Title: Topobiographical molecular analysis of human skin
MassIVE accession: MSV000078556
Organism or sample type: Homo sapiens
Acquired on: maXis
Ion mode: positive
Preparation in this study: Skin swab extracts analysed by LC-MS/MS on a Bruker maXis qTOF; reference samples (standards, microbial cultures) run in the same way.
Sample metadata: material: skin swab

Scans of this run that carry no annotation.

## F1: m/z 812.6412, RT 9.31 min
	(811.1201; 240)
	(810.6182; 712)
	(810.1177; 1000)
	(809.6170; 798)
	(233.1757; 55)
	(231.1964; 89)
	(175.1332; 40)
	(173.1539; 127)
	(117.0897; 51)
	(115.1102; 92)

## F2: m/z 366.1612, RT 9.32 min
	(243.0994; 1000)
	(181.9402; 828)
	(153.1716; 758)
	(129.9843; 690)

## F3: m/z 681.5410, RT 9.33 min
	(680.0283; 168)
	(679.5292; 561)
	(679.4470; 57)
	(679.0269; 788)
	(678.9599; 84)
	(678.5251; 1000)
	(678.4614; 122)
	(677.9536; 123)
	(670.0018; 42)
	(366.1375; 50)
	(365.1329; 136)
	(337.1050; 59)
	(283.2604; 41)
	(173.1526; 98)
	(117.0921; 54)
	(115.1100; 72)

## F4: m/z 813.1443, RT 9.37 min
	(811.6169; 52)
	(811.1204; 241)
	(810.6187; 642)
	(810.1167; 1000)
	(809.6179; 680)
	(809.5361; 48)
	(801.5943; 51)
	(233.1723; 53)
	(231.1965; 60)
	(175.1323; 64)
	(173.1548; 133)
	(117.0908; 133)
	(115.1121; 96)

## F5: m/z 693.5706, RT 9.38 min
	(691.4562; 511)
	(690.6718; 553)
	(690.5740; 596)
	(686.2496; 638)
	(685.0122; 681)
	(651.5818; 575)
	(441.2942; 745)
	(365.2951; 532)
	(337.1072; 511)
	(310.2925; 1000)
	(309.2754; 681)
	(305.1761; 489)
	(280.2655; 660)
	(234.1759; 489)
	(214.1516; 532)
	(191.1448; 511)
	(175.1345; 681)
	(117.0902; 915)

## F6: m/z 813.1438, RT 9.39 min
	(811.6262; 53)
	(811.5309; 53)
	(811.1196; 280)
	(811.0480; 51)
	(810.6218; 581)
	(810.1157; 1000)
	(809.6154; 659)
	(801.0984; 43)
	(308.2472; 47)
	(231.1958; 110)
	(175.1340; 73)
	(174.1529; 44)
	(173.1521; 123)
	(117.0900; 85)
	(116.1149; 43)
	(115.1103; 166)

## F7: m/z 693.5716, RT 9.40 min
	(691.5079; 217)
	(690.6777; 297)
	(686.5108; 355)
	(685.5238; 413)
	(685.0193; 1000)
	(405.3183; 210)
	(369.2616; 210)
	(367.2677; 210)
	(292.3011; 290)
	(233.1734; 217)
	(232.1995; 210)
	(231.2009; 246)
	(175.1320; 268)
	(173.1539; 456)
	(117.0898; 428)
	(115.1115; 283)
	(108.0822; 181)
	(107.9685; 312)

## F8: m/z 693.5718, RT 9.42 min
	(691.5172; 500)
	(688.4849; 213)
	(687.4966; 241)
	(686.5236; 345)
	(686.0201; 488)
	(685.5226; 644)
	(685.0183; 988)
	(563.3654; 218)
	(327.7599; 213)
	(298.7413; 494)
	(251.1831; 316)
	(233.1755; 472)
	(231.1918; 201)
	(175.1303; 247)
	(174.1565; 218)
	(173.1533; 1000)
	(117.0916; 466)
	(115.1125; 661)

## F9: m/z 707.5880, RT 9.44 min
	(706.0365; 178)
	(705.0035; 450)
	(704.4999; 395)
	(704.0137; 326)
	(685.0479; 171)
	(607.3856; 349)
	(491.0278; 178)
	(366.1389; 419)
	(365.1380; 1000)
	(308.3103; 171)
	(291.2146; 178)
	(283.2626; 349)
	(253.0141; 163)
	(243.9541; 171)
	(227.1993; 450)
	(222.1497; 194)
	(133.1152; 209)
	(117.0904; 271)

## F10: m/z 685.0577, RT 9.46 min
	(683.5007; 179)
	(678.1595; 183)
	(677.8127; 196)
	(385.8047; 221)
	(356.7843; 258)
	(347.2772; 258)
	(328.2628; 200)
	(307.7414; 187)
	(299.2396; 200)
	(298.7409; 196)
	(289.2351; 287)
	(270.2179; 329)
	(233.1726; 304)
	(231.1946; 400)
	(175.1303; 296)
	(173.1519; 1000)
	(117.0902; 454)
	(115.1109; 275)

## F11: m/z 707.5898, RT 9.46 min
	(706.0595; 163)
	(705.4874; 206)
	(704.5007; 709)
	(703.9926; 291)
	(539.7463; 156)
	(525.3448; 177)
	(493.7759; 156)
	(366.1435; 341)
	(365.1376; 1000)
	(335.1900; 170)
	(283.2658; 319)
	(270.2601; 206)
	(255.2293; 291)
	(228.2119; 170)
	(192.9468; 156)
	(189.0424; 149)
	(167.0912; 156)
	(115.1118; 376)

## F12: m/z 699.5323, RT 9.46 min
	(698.0146; 41)
	(697.5146; 167)
	(697.0136; 577)
	(696.5126; 1000)
	(696.0104; 638)
	(115.1120; 47)

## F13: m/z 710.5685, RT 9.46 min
	(709.0508; 140)
	(708.9998; 58)
	(708.5474; 503)
	(708.0488; 798)
	(707.5477; 1000)
	(707.4901; 114)
	(706.9655; 60)
	(646.5657; 52)
	(439.2086; 58)
	(423.3667; 54)
	(366.1369; 75)
	(365.1353; 241)
	(289.2462; 60)
	(231.1899; 56)
	(228.2117; 56)
	(173.1523; 127)
	(129.9934; 60)
	(117.0924; 95)

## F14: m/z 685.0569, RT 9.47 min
	(388.2801; 158)
	(356.7779; 370)
	(347.2782; 161)
	(327.7574; 300)
	(301.2176; 218)
	(299.2428; 247)
	(298.7381; 313)
	(289.2394; 231)
	(270.2202; 313)
	(269.7184; 177)
	(243.1771; 187)
	(233.1735; 209)
	(231.1944; 430)
	(175.1344; 161)
	(173.1528; 1000)
	(159.1354; 180)
	(117.0887; 247)
	(115.1100; 326)

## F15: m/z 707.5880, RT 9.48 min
	(705.4958; 601)
	(705.0048; 411)
	(704.4965; 792)
	(703.9928; 889)
	(693.4706; 159)
	(469.1985; 153)
	(451.3488; 190)
	(370.7908; 159)
	(367.1388; 153)
	(366.1404; 153)
	(365.1357; 1000)
	(283.2644; 196)
	(256.2380; 153)
	(227.1970; 209)
	(173.1518; 209)
	(117.0912; 209)
	(115.1101; 227)
	(115.0872; 166)

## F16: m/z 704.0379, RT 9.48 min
	(702.0018; 255)
	(701.4989; 302)
	(701.1830; 406)
	(700.5033; 377)
	(699.9893; 255)
	(699.4755; 302)
	(699.0375; 358)
	(696.9796; 226)
	(695.9835; 311)
	(695.4825; 340)
	(695.4388; 226)
	(660.6540; 236)
	(365.1378; 1000)
	(341.2442; 236)
	(283.2626; 311)
	(231.1989; 349)
	(227.2003; 283)
	(115.1138; 321)

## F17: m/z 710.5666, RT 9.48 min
	(709.0582; 191)
	(708.5485; 517)
	(708.4755; 85)
	(708.0478; 754)
	(707.9785; 58)
	(707.5467; 1000)
	(707.4702; 56)
	(706.9685; 75)
	(706.4708; 69)
	(699.0341; 44)
	(552.3289; 50)
	(366.1412; 53)
	(365.1352; 185)
	(303.2789; 41)
	(241.2131; 45)
	(173.1556; 47)
	(117.0897; 99)
	(115.1085; 102)

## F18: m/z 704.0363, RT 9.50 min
	(702.5323; 219)
	(701.5179; 226)
	(700.9830; 295)
	(700.4943; 569)
	(699.9869; 754)
	(699.5365; 205)
	(699.4858; 253)
	(697.1193; 164)
	(695.4733; 185)
	(521.8590; 164)
	(517.3136; 164)
	(366.1364; 199)
	(365.1360; 1000)
	(289.2376; 226)
	(173.1512; 363)
	(117.0916; 240)
	(115.1087; 267)
	(108.0840; 171)

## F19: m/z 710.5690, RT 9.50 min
	(709.0504; 193)
	(708.5498; 358)
	(708.4741; 49)
	(708.0468; 1000)
	(707.9794; 88)
	(707.7551; 52)
	(707.5467; 918)
	(707.4782; 139)
	(707.0367; 55)
	(706.9740; 95)
	(699.5292; 65)
	(699.0337; 50)
	(367.1437; 45)
	(366.1403; 65)
	(365.1344; 137)
	(231.1991; 54)
	(173.1521; 133)
	(115.1124; 77)

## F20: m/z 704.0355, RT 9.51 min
	(702.2477; 162)
	(701.4946; 365)
	(700.9937; 210)
	(700.4874; 534)
	(699.9890; 1000)
	(699.5287; 196)
	(699.0379; 223)
	(671.8163; 162)
	(637.3069; 203)
	(602.4186; 176)
	(521.4012; 182)
	(365.1358; 703)
	(284.2671; 155)
	(269.2469; 169)
	(231.2011; 182)
	(173.1559; 460)
	(117.0924; 365)
	(115.1112; 439)

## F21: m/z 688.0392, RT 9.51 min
	(686.5171; 258)
	(686.0212; 384)
	(685.5201; 867)
	(685.0191; 1000)
	(327.7613; 112)
	(301.7170; 154)
	(301.2161; 135)
	(299.2447; 98)
	(272.1970; 123)
	(270.2152; 104)
	(269.7215; 144)
	(233.1745; 130)
	(231.1938; 269)
	(175.1339; 107)
	(174.1567; 107)
	(173.1542; 773)
	(117.0914; 240)
	(115.1113; 365)

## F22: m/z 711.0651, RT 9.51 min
	(709.5434; 79)
	(709.0533; 227)
	(708.7763; 47)
	(708.5513; 438)
	(708.0485; 1000)
	(707.9760; 122)
	(707.5459; 951)
	(707.4766; 103)
	(685.0147; 63)
	(496.2883; 65)
	(399.8054; 47)
	(366.1432; 85)
	(365.1328; 175)
	(231.1936; 58)
	(229.2069; 45)
	(173.1557; 67)
	(117.0899; 74)
	(115.1103; 61)

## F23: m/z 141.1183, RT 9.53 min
	(139.0534; 137)
	(126.0657; 161)
	(112.0864; 1000)
	(112.0134; 153)
	(98.0706; 411)

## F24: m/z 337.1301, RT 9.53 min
	(335.2227; 1000)
	(155.1068; 526)
	(107.9691; 710)

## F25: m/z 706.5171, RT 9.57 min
	(704.9990; 396)
	(704.6035; 182)
	(704.4990; 771)
	(703.9941; 1000)
	(686.4854; 151)
	(607.3900; 188)
	(551.3284; 141)
	(495.2707; 141)
	(367.2771; 115)
	(366.1403; 161)
	(365.1369; 844)
	(350.9356; 120)
	(287.1274; 161)
	(266.2794; 115)
	(177.1084; 198)
	(173.1537; 292)
	(117.0922; 135)
	(115.1111; 125)

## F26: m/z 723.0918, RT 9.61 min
	(721.3254; 1000)
	(720.6422; 313)
	(719.8636; 301)
	(717.5216; 325)
	(714.0227; 337)
	(386.3060; 350)
	(381.1205; 397)
	(309.2724; 265)
	(276.1900; 289)
	(269.7160; 253)
	(255.2452; 397)
	(244.0906; 325)
	(233.1745; 566)
	(179.1061; 253)
	(175.1373; 422)
	(173.1548; 494)
	(116.1171; 518)
	(115.1113; 277)

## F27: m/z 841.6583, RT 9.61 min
	(840.1433; 156)
	(839.6378; 358)
	(839.4937; 77)
	(839.1349; 1000)
	(838.6332; 406)
	(835.2191; 70)
	(722.1924; 73)
	(677.7869; 77)
	(661.4526; 73)
	(533.9651; 96)
	(484.3408; 70)
	(307.2480; 86)
	(298.7436; 83)
	(297.1752; 77)
	(233.1740; 93)
	(173.1540; 172)
	(117.0912; 160)
	(115.1094; 176)

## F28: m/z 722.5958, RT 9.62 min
	(719.8476; 338)
	(719.5225; 515)
	(715.0323; 397)
	(714.0356; 618)
	(429.2920; 412)
	(356.7768; 323)
	(337.1001; 353)
	(308.2473; 323)
	(289.2440; 573)
	(269.7193; 456)
	(233.1728; 338)
	(175.1326; 338)
	(173.1525; 1000)
	(156.0989; 323)
	(145.1211; 323)
	(119.0844; 353)
	(117.0903; 573)
	(115.1107; 838)

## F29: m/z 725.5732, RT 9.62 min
	(724.0568; 125)
	(723.5570; 406)
	(723.0530; 563)
	(722.5498; 1000)
	(718.6810; 42)
	(717.6261; 47)
	(717.0297; 60)
	(714.5322; 69)
	(714.0486; 104)
	(638.6028; 42)
	(414.8237; 43)
	(365.1509; 55)
	(233.1754; 82)
	(185.1347; 50)
	(174.1581; 47)
	(173.1521; 129)
	(119.0847; 60)
	(115.1123; 60)

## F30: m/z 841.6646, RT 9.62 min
	(840.1417; 236)
	(839.6395; 462)
	(839.1359; 1000)
	(838.6354; 664)
	(838.5319; 68)
	(836.2709; 63)
	(830.1303; 71)
	(827.6519; 80)
	(808.9070; 63)
	(730.0302; 58)
	(603.4196; 66)
	(423.3054; 58)
	(289.2377; 68)
	(231.1963; 151)
	(227.2079; 58)
	(181.9483; 58)
	(173.1517; 229)
	(115.1110; 180)

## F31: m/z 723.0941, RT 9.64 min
	(721.5441; 496)
	(721.3223; 313)
	(716.5205; 365)
	(715.5443; 322)
	(715.0413; 243)
	(714.5387; 1000)
	(714.0372; 591)
	(619.4418; 278)
	(330.7385; 269)
	(298.7384; 313)
	(289.2329; 435)
	(286.8136; 252)
	(233.1764; 487)
	(231.1904; 756)
	(214.1537; 243)
	(173.1541; 869)
	(117.0908; 461)
	(115.1118; 800)

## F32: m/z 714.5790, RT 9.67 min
	(713.0482; 238)
	(405.3106; 287)
	(385.7959; 475)
	(384.3003; 246)
	(365.1473; 221)
	(359.2630; 230)
	(336.7732; 270)
	(298.7376; 467)
	(291.2127; 311)
	(289.2329; 295)
	(272.1928; 353)
	(271.2300; 221)
	(269.7206; 525)
	(233.1765; 410)
	(231.1956; 943)
	(177.0905; 279)
	(173.1522; 1000)
	(115.1101; 541)

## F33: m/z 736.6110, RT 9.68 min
	(734.5057; 440)
	(733.9088; 293)
	(733.6341; 267)
	(733.5208; 1000)
	(732.4122; 267)
	(729.0854; 320)
	(561.3443; 267)
	(548.9636; 307)
	(385.7945; 307)
	(313.2135; 307)
	(265.9614; 293)
	(235.0959; 307)
	(193.0712; 267)
	(175.1242; 267)
	(173.1540; 774)
	(171.1375; 267)
	(117.0914; 320)
	(115.1110; 507)

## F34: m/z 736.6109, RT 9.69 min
	(734.5256; 391)
	(734.0244; 969)
	(733.6462; 469)
	(733.5220; 1000)
	(733.0117; 859)
	(728.0549; 484)
	(727.2612; 422)
	(609.4321; 359)
	(561.3583; 422)
	(553.4023; 391)
	(322.7607; 375)
	(309.2764; 516)
	(283.1823; 359)
	(175.1312; 734)
	(173.1501; 640)
	(117.0908; 359)
	(115.1117; 656)
	(101.0929; 437)

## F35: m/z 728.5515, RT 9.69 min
	(727.0314; 75)
	(726.5363; 224)
	(726.0338; 530)
	(725.5322; 1000)
	(725.0321; 706)
	(173.1528; 64)

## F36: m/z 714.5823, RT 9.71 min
	(405.3199; 225)
	(299.2464; 187)
	(298.7385; 310)
	(291.2148; 262)
	(289.2364; 254)
	(272.1933; 195)
	(269.7205; 315)
	(243.1768; 257)
	(233.1744; 366)
	(231.1939; 824)
	(214.1547; 356)
	(185.1338; 233)
	(175.1317; 297)
	(174.1583; 179)
	(173.1536; 1000)
	(118.0950; 134)
	(117.0891; 195)
	(115.1119; 564)

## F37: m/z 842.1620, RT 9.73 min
	(840.6429; 111)
	(840.1389; 275)
	(839.6384; 721)
	(839.1349; 1000)
	(839.0640; 47)
	(838.6357; 530)
	(727.4914; 41)
	(289.2451; 46)
	(173.1525; 131)
	(118.0949; 44)
	(117.0894; 58)
	(115.1118; 55)

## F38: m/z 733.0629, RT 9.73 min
	(731.5181; 160)
	(730.5099; 214)
	(730.0267; 366)
	(729.5115; 687)
	(729.0113; 1000)
	(728.5803; 199)
	(652.0268; 206)
	(431.2781; 160)
	(367.2738; 153)
	(330.2110; 153)
	(289.2431; 168)
	(269.7160; 183)
	(231.1978; 244)
	(203.1329; 168)
	(175.1351; 160)
	(173.1529; 229)
	(117.0932; 160)
	(115.1151; 275)

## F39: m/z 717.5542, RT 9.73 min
	(715.5496; 340)
	(715.0425; 473)
	(714.5385; 1000)
	(714.0383; 911)
	(347.2738; 227)
	(327.7570; 159)
	(301.2209; 124)
	(299.2420; 157)
	(298.7388; 213)
	(272.1973; 119)
	(269.7175; 164)
	(233.1738; 344)
	(231.1956; 297)
	(175.1343; 220)
	(174.1566; 143)
	(173.1534; 871)
	(117.0897; 452)
	(115.1114; 833)

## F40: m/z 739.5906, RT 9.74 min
	(738.0739; 241)
	(738.0005; 81)
	(737.5720; 720)
	(737.0704; 1000)
	(736.9922; 93)
	(736.7191; 48)
	(736.5685; 809)
	(736.5020; 97)
	(735.4807; 125)
	(717.0208; 56)
	(714.0334; 48)
	(312.2394; 50)
	(298.7469; 56)
	(233.1720; 54)
	(175.1319; 72)
	(173.1545; 111)
	(115.1087; 46)
	(115.0725; 46)

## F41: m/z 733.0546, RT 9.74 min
	(731.5229; 220)
	(730.5534; 376)
	(730.0101; 413)
	(729.5258; 1000)
	(729.2349; 257)
	(729.0127; 633)
	(728.5117; 303)
	(725.0106; 220)
	(724.5059; 505)
	(695.4414; 220)
	(468.4930; 294)
	(283.2730; 229)
	(233.1780; 275)
	(173.1537; 440)
	(147.1084; 220)
	(117.0913; 394)
	(115.1130; 459)
	(101.0928; 211)

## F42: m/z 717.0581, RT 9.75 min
	(715.5412; 218)
	(715.0436; 318)
	(714.5389; 1000)
	(714.0386; 881)
	(429.2803; 164)
	(385.8013; 159)
	(347.2746; 164)
	(329.2613; 154)
	(299.2432; 124)
	(298.7371; 375)
	(270.2191; 121)
	(269.7170; 272)
	(243.1768; 151)
	(231.1951; 332)
	(175.1326; 154)
	(173.1531; 903)
	(117.0910; 124)
	(115.1103; 329)

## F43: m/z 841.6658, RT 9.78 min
	(840.1399; 203)
	(839.7501; 63)
	(839.6384; 712)
	(839.2556; 69)
	(839.1383; 1000)
	(838.6357; 819)
	(728.5077; 69)
	(728.0009; 60)
	(289.2421; 47)
	(269.7209; 61)
	(233.1723; 63)
	(231.1978; 90)
	(175.1335; 54)
	(174.1543; 55)
	(173.1545; 238)
	(117.0917; 142)
	(115.1135; 123)
	(107.9665; 55)

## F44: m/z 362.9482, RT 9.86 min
	(360.3198; 390)
	(330.2147; 585)
	(307.2638; 585)
	(243.0927; 512)
	(226.9525; 732)
	(164.0839; 585)
	(163.0786; 1000)
	(158.9626; 317)
	(141.1111; 488)
	(135.0652; 561)
	(107.9644; 463)
	(107.0862; 659)
	(105.0338; 951)
